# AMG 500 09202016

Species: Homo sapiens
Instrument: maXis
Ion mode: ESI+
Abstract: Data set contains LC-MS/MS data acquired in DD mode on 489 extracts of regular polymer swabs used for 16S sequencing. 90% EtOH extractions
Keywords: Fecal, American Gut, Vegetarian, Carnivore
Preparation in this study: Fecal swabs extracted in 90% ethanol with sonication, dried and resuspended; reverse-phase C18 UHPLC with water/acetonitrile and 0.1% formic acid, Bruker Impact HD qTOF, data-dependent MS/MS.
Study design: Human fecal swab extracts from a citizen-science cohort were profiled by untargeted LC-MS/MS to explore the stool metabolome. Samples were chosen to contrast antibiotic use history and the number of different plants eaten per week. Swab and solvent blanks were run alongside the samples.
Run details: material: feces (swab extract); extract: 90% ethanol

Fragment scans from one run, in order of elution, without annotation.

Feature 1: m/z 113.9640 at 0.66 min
90.949(999)
113.964(916)

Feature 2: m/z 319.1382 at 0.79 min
319.137(999)
209.056(161)
181.121(149)
273.063(149)
146.976(138)
221.013(134)
245.079(134)
317.137(134)
115.076(130)
127.934(122)
223.037(122)
274.051(122)
144.073(119)
187.923(119)
197.031(119)
237.104(119)
267.900(119)
270.809(119)
195.044(115)
271.999(111)
301.260(111)
317.114(111)

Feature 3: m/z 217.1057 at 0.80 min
217.104(999)
207.069(307)
199.166(197)
120.980(192)
84.044(149)
156.086(144)
148.975(135)
210.973(135)
211.053(135)
169.961(130)
181.918(130)
103.011(125)
200.126(125)
190.974(106)
197.020(101)
121.077(77)
133.925(53)

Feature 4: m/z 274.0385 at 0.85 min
251.021(999)
136.953(709)
223.028(380)
118.943(364)
205.017(333)
128.951(298)
148.953(298)
233.014(294)
146.959(290)
222.018(262)
187.011(259)
204.010(165)
126.971(153)
183.031(153)
100.968(149)
188.976(145)
184.068(129)
141.985(125)
129.004(121)
161.024(121)
166.000(121)
166.962(121)

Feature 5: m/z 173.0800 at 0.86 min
173.081(999)
122.044(537)
150.019(190)
149.943(179)
143.979(147)
155.975(144)
104.027(136)
155.073(136)
148.975(115)
140.955(110)
153.019(107)
142.963(102)
128.108(99)
165.005(99)
90.947(96)
84.958(91)
163.007(91)
131.996(88)
137.961(88)
86.067(83)
83.049(75)
103.954(69)

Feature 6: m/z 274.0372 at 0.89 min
251.022(999)
205.018(580)
136.953(307)
114.973(273)
190.961(261)
135.949(238)
177.982(230)
166.964(181)
189.006(181)
107.953(177)
189.028(169)
206.020(169)
168.055(165)
159.034(161)
243.918(161)
263.062(154)
183.081(150)
211.125(146)
230.250(146)
251.815(146)
200.858(142)
153.956(138)

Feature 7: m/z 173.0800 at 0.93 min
173.078(999)
149.942(314)
161.064(136)
131.932(130)
102.972(122)
148.975(112)
148.945(105)
150.013(92)
86.096(85)
136.929(84)
104.013(76)
128.069(66)
147.000(66)
102.940(64)
142.966(62)
125.959(61)
131.978(59)
171.028(59)
105.008(57)
84.958(56)
99.005(53)
127.112(51)

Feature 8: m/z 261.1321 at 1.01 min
261.131(999)
251.087(173)
85.067(135)
152.931(128)
188.070(118)
150.967(104)
134.012(101)
239.980(101)
175.077(97)
246.203(97)
190.974(83)
180.891(66)
213.967(59)
199.974(55)

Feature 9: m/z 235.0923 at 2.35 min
235.092(999)
182.059(761)
160.046(484)
204.065(441)
147.037(311)
145.018(195)
223.031(195)
150.979(186)
134.969(182)
206.019(164)
179.009(160)
231.027(160)
161.989(151)
98.953(147)
107.073(147)
116.962(138)
86.954(130)
118.068(130)
179.074(130)
155.012(121)
195.766(108)
228.011(104)

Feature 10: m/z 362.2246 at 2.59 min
89.059(999)
133.087(855)
102.069(309)
177.113(263)
80.054(241)
155.098(152)
124.087(150)
147.117(96)
192.011(92)
359.851(92)
164.088(86)
179.004(86)
228.065(86)
166.089(84)
204.977(84)
135.098(80)
196.059(78)
276.882(76)
347.177(74)
116.080(72)
161.138(72)
301.085(72)

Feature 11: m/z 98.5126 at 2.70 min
96.011(999)
87.005(858)
95.008(157)
88.004(137)

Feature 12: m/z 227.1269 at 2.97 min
227.125(999)
192.967(105)
131.966(90)
219.876(90)
119.084(82)
146.044(80)
153.094(80)
200.006(78)
117.977(73)
133.103(73)
183.102(69)
116.972(67)
205.106(59)
157.087(57)
187.097(57)
161.092(55)
181.951(50)
217.887(48)
87.047(46)
107.956(46)
